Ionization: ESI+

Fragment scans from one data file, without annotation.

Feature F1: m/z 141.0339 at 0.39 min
141.034 100
123.023 9
97.031 5
113.026 5
113.964 3
56.942 2
72.937 1

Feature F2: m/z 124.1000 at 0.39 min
77.091 100
124.100 31
78.067 4

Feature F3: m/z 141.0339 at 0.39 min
141.047 100
141.034 25

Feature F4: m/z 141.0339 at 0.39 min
141.034 100
113.964 3
123.023 1

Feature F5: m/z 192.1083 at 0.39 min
174.085 100
145.100 98
143.072 52
192.109 40
130.068 29
150.086 17
127.076 13
156.074 12
132.075 9

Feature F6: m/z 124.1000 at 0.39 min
77.091 100
124.100 29
78.067 3

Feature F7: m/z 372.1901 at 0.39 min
151.070 100
89.042 98
232.062 67
169.080 53
337.153 51
133.059 42
372.189 25
102.045 20

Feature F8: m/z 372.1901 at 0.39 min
151.070 100
89.042 81

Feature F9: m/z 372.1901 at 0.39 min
151.070 100
89.042 99

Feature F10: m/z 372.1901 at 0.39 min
151.070 100

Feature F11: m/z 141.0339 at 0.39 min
141.047 100
141.034 23

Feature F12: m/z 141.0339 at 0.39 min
141.034 100
113.964 4
72.937 1

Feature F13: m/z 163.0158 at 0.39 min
163.016 100
75.076 23

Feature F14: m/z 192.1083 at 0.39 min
145.100 100
174.085 57
130.068 54
143.072 48
127.076 43
98.078 32
150.086 17
101.069 14
156.074 13
132.075 12
101.061 12

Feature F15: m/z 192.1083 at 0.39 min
145.100 100
174.085 63
130.068 60
143.072 57
127.076 46

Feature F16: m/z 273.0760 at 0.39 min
141.034 100
137.030 71
163.016 43
154.074 26
273.076 22
156.072 19
192.108 18
139.030 8
189.106 8
142.037 5
153.071 3

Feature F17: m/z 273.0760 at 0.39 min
141.034 100

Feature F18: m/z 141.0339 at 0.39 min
124.100 100
141.034 84
137.030 60
139.030 5

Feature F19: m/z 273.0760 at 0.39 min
141.034 100

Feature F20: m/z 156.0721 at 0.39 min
109.063 100
156.072 85
138.049 72
60.057 46
107.065 17
63.017 15
139.018 6
77.027 6

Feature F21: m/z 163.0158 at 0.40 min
124.100 100
141.034 72
137.030 55
163.016 35
123.097 7
139.030 6
138.033 3

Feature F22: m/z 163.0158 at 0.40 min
163.016 100
163.111 11

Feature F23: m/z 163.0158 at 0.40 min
163.016 100
163.111 6

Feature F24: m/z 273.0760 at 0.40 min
141.034 100

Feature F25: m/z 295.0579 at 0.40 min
163.016 100
295.058 70

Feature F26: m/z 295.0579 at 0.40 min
163.016 100
295.058 70

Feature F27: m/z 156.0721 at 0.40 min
109.063 100
156.072 92
138.049 75
60.057 50
107.065 18
63.017 16

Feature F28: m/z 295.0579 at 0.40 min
163.016 100
295.058 23

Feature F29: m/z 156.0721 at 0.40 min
60.057 100
109.063 66
63.017 63
138.049 45
156.072 26
139.018 24
113.026 22
107.065 16
77.027 11
91.040 10

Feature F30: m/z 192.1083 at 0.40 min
124.100 100
141.034 79
137.030 55
163.016 31
192.108 15
123.097 6
139.030 5
142.037 4

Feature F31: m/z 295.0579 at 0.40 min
163.016 100

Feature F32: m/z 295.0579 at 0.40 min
141.034 100
137.030 69
295.058 44
163.016 40
154.074 31
273.076 23
156.072 22
192.108 18
139.030 6
142.037 5
153.071 4

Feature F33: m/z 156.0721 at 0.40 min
154.074 100
156.072 71
153.071 13

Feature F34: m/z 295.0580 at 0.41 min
163.016 100
295.058 71

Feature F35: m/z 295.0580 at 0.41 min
163.016 100
295.058 67

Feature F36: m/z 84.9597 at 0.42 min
84.960 100

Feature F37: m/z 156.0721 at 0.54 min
156.072 100
154.074 32

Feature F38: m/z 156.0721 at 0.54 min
109.063 100
156.072 76
138.049 73
60.057 48
107.065 17
63.017 15

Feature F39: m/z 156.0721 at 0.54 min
109.063 100
156.072 82
138.049 73
60.057 49
107.065 17
63.017 14

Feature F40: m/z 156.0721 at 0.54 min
109.063 100
156.073 92
138.049 75
60.057 49
